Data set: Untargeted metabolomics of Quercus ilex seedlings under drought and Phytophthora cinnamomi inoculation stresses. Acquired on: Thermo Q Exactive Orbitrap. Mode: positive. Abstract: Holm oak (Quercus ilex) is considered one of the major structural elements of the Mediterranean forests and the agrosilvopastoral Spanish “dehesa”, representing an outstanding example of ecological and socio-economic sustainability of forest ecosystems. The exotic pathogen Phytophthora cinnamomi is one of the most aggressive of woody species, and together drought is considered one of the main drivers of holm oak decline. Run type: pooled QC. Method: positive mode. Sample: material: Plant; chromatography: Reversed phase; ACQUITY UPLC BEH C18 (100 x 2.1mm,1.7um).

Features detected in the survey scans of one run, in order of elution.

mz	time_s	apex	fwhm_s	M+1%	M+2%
387.1619	257	7.2e6	3	18	-
453.1358	257	5.4e6	4	20	-
185.1170	257	4.1e6	4	10	-
129.0543	257	3.4e6	9	-	-
223.0935	257	2.5e6	3	-	-
391.1568	257	2.3e6	4	-	-
209.0806	257	1.2e6	8	-	-
476.2117	257	1.1e6	3	-	-
427.1930	257	9.4e5	5	-	-
439.1224	258	4.7e6	3	21	-
225.1481	258	4.0e6	4	16	-
199.0598	258	3.4e6	3	-	-
305.1014	258	1.5e6	4	-	-
309.0963	258	1.4e6	5	-	-
181.0857	258	1.4e6	8	-	-
373.1826	258	1.1e6	6	-	-
461.1045	258	1.1e6	3	-	-
391.0994	258	1.0e6	4	-	-
129.0907	258	9.7e5	4	-	-
213.0755	258	8.6e5	3	-	-
565.1881	259	3.6e6	3	-	-
335.1330	259	3.5e6	6	16	-
363.1432	259	2.9e6	3	-	-
145.0856	259	2.6e6	6	-	-
349.1486	259	2.2e6	3	-	-
366.2357	259	1.4e6	3	-	-
191.0910	259	1.3e6	5	-	-
165.0543	259	1.1e6	7	-	-
271.0596	260	2.6e6	4	-	-
199.0962	260	2.6e6	4	-	-
473.1045	260	2.5e6	4	-	-
489.1933	260	1.5e6	4	-	-
221.0779	260	1.4e6	3	-	-
211.0962	260	1.4e6	6	-	-
219.1012	260	1.3e6	4	-	-
451.1226	260	1.2e6	4	-	-
499.2012	260	1.2e6	7	-	-
358.2694	260	1.1e6	3	-	-
365.1336	260	8.8e5	3	-	-
222.0757	261	8.6e6	3	-	-
403.1568	261	8.3e6	4	-	-
398.2014	261	7.1e6	6	18	-
474.2173	261	6.5e6	4	20	-
457.1907	261	6.1e6	4	19	-
209.1144	261	5.6e6	8	11	-
406.1101	261	4.2e6	4	-	-
471.0186	261	3.0e6	4	22	-
179.0699	261	2.2e6	7	12	-
339.1657	261	1.9e6	3	-	-
197.0806	261	1.6e6	4	-	-
405.1359	261	1.5e6	4	-	-
502.2483	261	1.4e6	4	-	-
395.0942	261	1.2e6	3	-	-
499.1777	261	1.1e6	3	-	-
380.2150	261	9.7e5	3	-	-
439.1802	261	2.5e6	4	-	-
219.1223	261	2.1e6	3	-	-
248.0724	261	1.4e6	4	-	-
511.1777	262	4.9e6	3	24	-
193.1221	262	3.5e6	3	-	-
223.1324	262	2.7e6	3	-	-
205.1220	262	2.7e6	3	-	-
127.0751	262	2.4e6	4	-	-
171.0986	262	2.3e6	4	-	-
349.1828	262	2.2e6	5	17	-
211.1299	262	1.9e6	3	-	-
506.2224	262	1.9e6	3	-	-
344.2273	262	1.5e6	5	-	-
187.1325	262	1.5e6	5	-	-
117.0907	262	1.3e6	4	-	-
263.1249	262	1.3e6	3	-	-
444.2066	262	1.0e6	4	-	-
327.2008	262	9.2e5	5	-	-
153.0543	263	6.2e6	4	-	-
163.0750	263	5.5e6	4	10	-
275.0909	263	4.7e6	4	-	-
203.0675	263	4.6e6	3	-	-
424.2534	263	4.1e6	3	21	-
342.1753	263	3.9e6	4	-	-
201.0519	263	3.2e6	3	-	-
371.1668	263	2.8e6	3	-	-
165.0907	263	2.8e6	4	-	-
227.1248	263	2.7e6	4	-	-
227.1637	263	2.4e6	3	-	-
191.1426	263	2.3e6	3	-	-
121.1009	263	1.9e6	5	-	-
339.1069	263	1.7e6	4	-	-
493.1593	263	1.7e6	4	-	-
437.1433	263	1.6e6	3	-	-
198.1122	263	1.4e6	3	-	-
351.1408	263	1.4e6	3	-	-
346.1854	263	1.2e6	4	-	-
175.1478	263	1.2e6	3	-	-
163.0961	263	1.1e6	3	-	-
163.1478	263	1.0e6	3	-	-
173.1321	263	1.0e6	3	-	-
363.1064	263	9.6e5	4	-	-
119.0853	263	9.0e5	5	-	-
257.1379	264	6.4e6	4	14	-
470.3692	264	2.2e6	2	-	-
436.2170	264	1.6e6	4	-	-
507.1678	264	1.2e6	4	-	-
249.0730	265	7.1e6	3	-	-
223.0937	265	6.1e6	4	10	-
169.0856	265	3.6e6	4	-	-
201.1119	265	2.3e6	4	-	-
217.1068	265	2.2e6	3	-	-
499.2012	265	1.4e6	3	-	-
516.2278	265	1.0e6	3	-	-
153.0335	265	9.0e5	167	-	-
322.1732	266	2.1e6	3	-	-
129.0907	266	1.3e6	6	-	-
375.1619	266	1.1e6	3	-	-
300.1914	266	1.0e6	3	-	-
493.2248	266	1.0e6	3	-	-
593.2009	266	9.2e5	3	-	-
373.1826	266	2.5e6	3	-	-
233.0779	266	2.0e6	3	-	-
309.1416	266	1.5e6	3	-	-
107.0489	266	1.4e6	5	-	-
133.0645	266	1.3e6	5	-	-
251.0886	266	1.0e6	3	-	-
385.1463	266	1.0e6	4	-	-
134.9962	267	4.3e6	22	-	-
225.1092	267	3.3e6	3	-	-
329.1203	267	3.0e6	3	15	-
171.1013	267	2.6e6	3	-	-
289.1277	267	2.4e6	4	-	-
307.1383	267	2.3e6	4	-	-
175.0751	267	1.9e6	4	-	-
258.1332	267	1.7e6	3	-	-
419.1517	267	1.5e6	6	-	-
499.1778	267	1.4e6	5	23	52
211.0963	267	1.4e6	6	-	-
355.1018	267	1.4e6	3	-	-
263.0886	267	1.2e6	3	-	-
237.1091	267	9.7e5	3	-	-
361.0891	267	9.4e5	4	-	-
137.0595	268	7.6e6	4	8	-
147.0438	268	4.3e6	5	9	-
129.0543	268	3.2e6	21	-	-
425.1411	268	3.2e6	4	19	-
408.1282	268	2.9e6	3	-	-
339.1069	268	2.1e6	3	-	-
293.1467	268	1.9e6	5	13	-
511.1778	268	1.9e6	5	23	-
438.1023	268	1.9e6	3	-	-
155.1064	268	1.6e6	4	-	-
177.0908	268	1.3e6	4	-	-
325.1729	268	8.9e5	6	-	-
227.1249	269	4.6e6	3	-	-
169.0492	269	2.6e6	3	-	-
411.1255	269	2.3e6	3	19	-
402.2116	269	2.0e6	3	-	-
195.1015	269	1.8e6	3	-	-
420.1858	269	1.5e6	4	-	-
503.2090	269	1.4e6	4	-	-
271.1648	269	1.3e6	6	-	-
295.0784	269	1.2e6	3	-	-
522.1965	269	1.1e6	5	30	-
438.1385	269	9.0e5	3	-	-
506.2228	269	9.0e5	5	-	-
467.1516	270	3.8e6	4	24	-
515.1864	270	2.5e6	3	-	-
211.1300	270	2.4e6	3	-	-
427.1931	270	1.3e6	3	-	-
445.1695	270	1.2e6	3	-	-
171.1376	270	1.1e6	4	-	-
121.0646	270	1.0e6	8	-	-
367.0784	270	9.0e5	3	-	-
209.0441	270	8.9e5	3	-	-
371.1667	271	6.0e6	5	19	-
405.1361	271	1.9e6	4	18	-
325.1388	271	1.5e6	3	-	-
409.1107	271	1.1e6	3	-	-
497.1615	271	9.7e5	5	-	-
193.0857	271	5.8e6	5	12	-
305.0651	271	1.8e6	3	-	-
161.0594	271	1.2e6	6	-	-
611.1598	271	9.0e5	3	-	-
249.1117	272	6.3e6	3	16	-
370.1702	272	5.5e6	3	-	-
335.1331	272	3.9e6	5	15	-
189.1270	272	3.4e6	4	-	-
145.0856	272	3.0e6	5	-	-
398.2014	272	2.3e6	4	-	-
349.1487	272	2.1e6	3	-	-
565.1882	272	1.9e6	3	-	-
363.1432	272	1.8e6	3	-	-
605.2195	272	1.8e6	4	33	-
391.1380	272	1.4e6	7	-	-
191.0910	272	1.3e6	3	-	-
600.2640	272	1.2e6	3	33	-
267.1222	272	1.1e6	4	-	-
579.2037	272	8.9e5	3	-	-
471.2065	273	7.6e6	4	21	-
389.1775	273	4.6e6	4	17	-
197.1171	273	3.0e6	3	-	-
409.1825	273	2.9e6	4	-	-
408.1283	273	2.5e6	3	-	-
